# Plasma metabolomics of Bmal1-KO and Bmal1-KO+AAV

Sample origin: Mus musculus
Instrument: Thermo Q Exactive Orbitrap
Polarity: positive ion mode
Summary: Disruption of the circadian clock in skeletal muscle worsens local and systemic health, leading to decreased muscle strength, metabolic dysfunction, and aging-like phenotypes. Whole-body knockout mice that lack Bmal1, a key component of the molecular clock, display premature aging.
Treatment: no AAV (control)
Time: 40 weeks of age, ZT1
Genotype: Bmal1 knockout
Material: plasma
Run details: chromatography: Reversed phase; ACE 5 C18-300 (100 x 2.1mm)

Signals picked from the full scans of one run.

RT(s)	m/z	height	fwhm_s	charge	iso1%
49	398.739	9.9e4	2	-	-
49	337.980	3.3e5	2	-	-
49	353.954	2.6e5	2	-	-
49	113.071	2.5e5	3	-	-
49	409.915	2.4e5	2	-	-
49	395.938	2.4e5	2	-	-
49	266.849	1.8e5	2	-	-
49	210.016	1.8e5	2	-	-
49	453.897	1.2e5	2	-	-
49	467.874	1.2e5	2	-	-
49	324.807	1.1e5	2	-	-
49	340.781	1.0e5	2	-	-
49	118.061	8.8e5	2	-	-
49	166.053	8.1e5	3	-	-
49	221.070	3.4e5	2	-	-
49	162.076	2.7e5	2	-	-
49	331.110	1.9e5	3	-	-
49	315.163	1.6e5	2	-	-
50	160.964	2.2e5	5	-	-
50	144.992	1.6e5	2	-	-
50	177.099	1.5e5	3	-	-
50	184.057	1.0e5	2	-	-
50	400.092	3.7e5	1	-	-
50	309.128	3.3e5	3	-	-
50	90.092	1.8e5	2	-	-
50	133.097	1.5e5	3	-	-
50	164.127	1.4e5	1	-	-
50	282.117	1.3e5	3	-	-
50	72.081	9.5e4	1	-	-
50	75.045	2.6e5	3	-	-
50	189.073	1.7e5	3	-	-
50	416.065	1.3e5	1	-	-
50	171.149	6.4e5	1	-	-
50	146.081	4.8e5	2	-	-
50	93.055	3.6e5	3	-	-
50	88.076	1.4e5	10	-	-
50	117.102	1.4e5	1	-	-
50	273.120	7.5e5	1	-	-
50	134.081	4.7e5	2	-	-
50	378.887	4.7e5	3	-	-
50	173.042	4.1e5	6	-	-
50	134.117	3.9e5	1	-	-
50	392.864	3.5e5	3	-	-
50	378.110	2.4e5	2	-	-
50	100.076	2.0e5	2	-	-
50	494.805	1.6e5	2	-	-
50	512.775	9.5e4	3	-	-
51	146.165	4.1e5	2	-	-
51	195.073	3.7e5	2	-	-
51	394.861	3.6e5	2	-	-
51	399.011	3.1e5	2	-	-
51	292.920	3.1e5	3	-	-
51	472.822	2.6e5	2	-	-
51	234.962	2.6e5	2	-	-
51	322.925	2.4e5	2	-	-
51	271.002	2.4e5	3	-	-
51	372.879	2.0e5	2	-	-
51	338.899	1.9e5	2	-	-
51	352.876	1.8e5	3	-	-
51	434.849	1.7e5	3	-	-
51	490.793	1.6e5	2	-	-
51	370.881	1.5e5	3	-	-
51	294.918	1.5e5	2	-	-
51	210.157	1.5e5	2	-	-
51	454.816	1.3e5	2	-	-
51	450.822	1.3e5	2	-	-
51	396.858	1.3e5	2	-	-
51	438.842	1.3e5	1	-	-
51	496.801	1.1e5	2	-	-
51	190.025	1.1e5	2	-	-
51	374.876	9.6e4	1	-	-
51	361.058	7.6e5	2	1	11
51	376.890	4.8e5	3	-	-
51	182.029	4.3e5	2	-	-
51	397.034	3.6e5	2	-	-
51	356.905	3.1e5	2	-	-
51	476.976	3.0e5	2	-	-
51	436.845	2.0e5	3	-	-
51	350.879	1.9e5	3	-	-
51	478.973	1.9e5	2	-	-
51	474.819	1.7e5	2	-	-
51	470.825	1.6e5	3	-	-
51	380.884	1.5e5	2	-	-
51	486.799	1.4e5	2	-	-
51	358.902	1.1e5	2	-	-
51	339.076	5.4e5	2	-	-
51	131.056	3.4e5	2	-	-
51	354.908	2.8e5	2	-	-
51	145.097	1.9e5	2	-	-
51	452.819	1.9e5	3	-	-
51	419.016	1.9e5	2	-	-
51	148.034	1.8e5	3	-	-
51	510.779	1.5e5	2	-	-
51	414.863	1.5e5	2	-	-
51	350.010	1.4e5	2	-	-
51	328.029	1.2e5	2	-	-
51	270.939	1.0e5	2	-	-
51	113.032	5.3e5	2	-	-
51	119.083	4.5e5	3	-	-
51	160.096	1.7e5	3	-	-
51	143.031	1.2e5	2	-	-
51	488.796	2.0e5	3	-	-
51	361.094	2.0e5	3	-	-
51	412.866	1.2e5	2	-	-
51	296.950	1.1e5	2	-	-
52	244.078	2.6e5	3	-	-
52	160.048	1.4e5	2	-	-
52	85.065	1.2e5	9	-	-
52	264.999	3.3e5	2	-	-
52	248.946	1.7e5	2	-	-
52	113.964	1.6e5	2	-	-
52	106.050	1.2e5	7	-	-
52	247.089	3.0e5	3	-	-
52	338.154	1.7e5	3	-	-
52	345.100	1.2e5	1	-	-
52	367.120	6.1e5	3	1	17
52	105.104	5.9e5	3	-	-
52	255.044	2.0e5	3	-	-
52	329.143	1.4e5	2	-	-
52	113.096	1.2e5	7	-	-
52	115.087	1.0e5	2	-	-
52	81.034	3.8e5	3	-	-
52	191.102	1.5e5	3	-	-
52	360.136	1.1e5	1	-	-
52	131.070	9.6e4	5	-	-
52	123.080	9.6e4	2	-	-
53	165.075	5.8e5	3	-	-
53	225.107	3.6e5	3	-	-
53	141.090	1.6e5	6	-	-
53	125.060	1.4e5	7	-	-
53	302.974	4.2e5	3	-	-
53	111.044	3.7e5	3	-	-
53	304.971	2.8e5	2	-	-
53	156.026	1.6e5	2	-	-
53	131.533	1.4e5	3	-	-
53	360.933	1.3e5	2	-	-
53	135.101	1.3e5	3	-	-
53	223.063	1.1e5	7	-	-
53	162.112	1.0e5	2	-	-
53	209.039	9.9e4	2	-	-
53	233.050	9.8e4	2	-	-
53	182.102	4.6e5	3	-	-
53	231.010	3.2e5	4	-	-
53	166.971	1.6e5	2	-	-
53	147.065	1.6e5	3	-	-
53	252.992	1.5e5	3	-	-
53	249.027	1.5e5	3	-	-
53	220.181	1.2e5	4	-	-
53	362.929	1.2e5	2	-	-
53	150.997	6.4e5	2	-	-
53	159.062	4.5e5	3	-	-
53	370.739	1.1e5	3	-	-
53	208.956	9.6e4	2	-	-
53	207.174	9.5e4	6	-	-
53	87.044	4.8e5	16	-	-
53	91.055	3.0e5	10	-	-
54	117.068	4.1e5	2	-	-
54	274.974	1.0e5	3	-	-
54	160.034	5.9e5	2	-	-
54	154.026	3.7e5	2	-	-
54	254.971	1.7e5	1	-	-
54	139.963	1.2e5	1	-	-
54	176.008	1.1e5	2	-	-
54	378.924	1.0e5	3	-	-
54	167.106	1.0e5	11	-	-
54	376.927	1.0e5	3	-	-
54	109.065	9.5e4	6	-	-
54	114.055	1.1e5	7	-	-
54	165.090	1.0e5	5	-	-
54	183.080	1.0e5	6	-	-
54	134.027	2.8e5	2	-	-
54	233.025	1.3e5	2	-	-
55	211.043	3.6e5	2	-	-
55	120.987	2.3e5	2	-	-
55	273.047	8.5e5	2	1	8
55	171.051	1.8e5	3	-	-
55	147.021	1.1e5	2	-	-
55	136.021	1.0e5	4	-	-
55	248.998	9.5e4	3	-	-
55	129.066	4.3e5	2	-	-
55	381.078	2.4e5	2	1	18
55	226.118	1.4e5	2	-	-
55	103.051	9.6e4	2	-	-
55	423.063	2.2e5	2	-	-
55	161.091	1.2e5	2	-	-
55	97.029	4.4e5	9	-	-
55	127.039	4.0e5	4	-	-
55	85.029	3.7e5	9	-	-
56	84.960	1.2e5	5	-	-
56	171.100	1.2e5	5	-	-
56	81.070	1.1e5	6	-	-
56	121.101	9.8e4	6	-	-
56	175.071	6.0e5	3	1	8
56	172.956	5.1e5	1	-	-
56	148.096	3.2e5	2	-	-
56	113.964	3.0e5	1	-	-
56	160.964	2.6e5	1	-	-
56	139.963	2.1e5	2	-	-
56	143.958	1.9e5	2	-	-
56	198.096	1.5e5	5	-	-
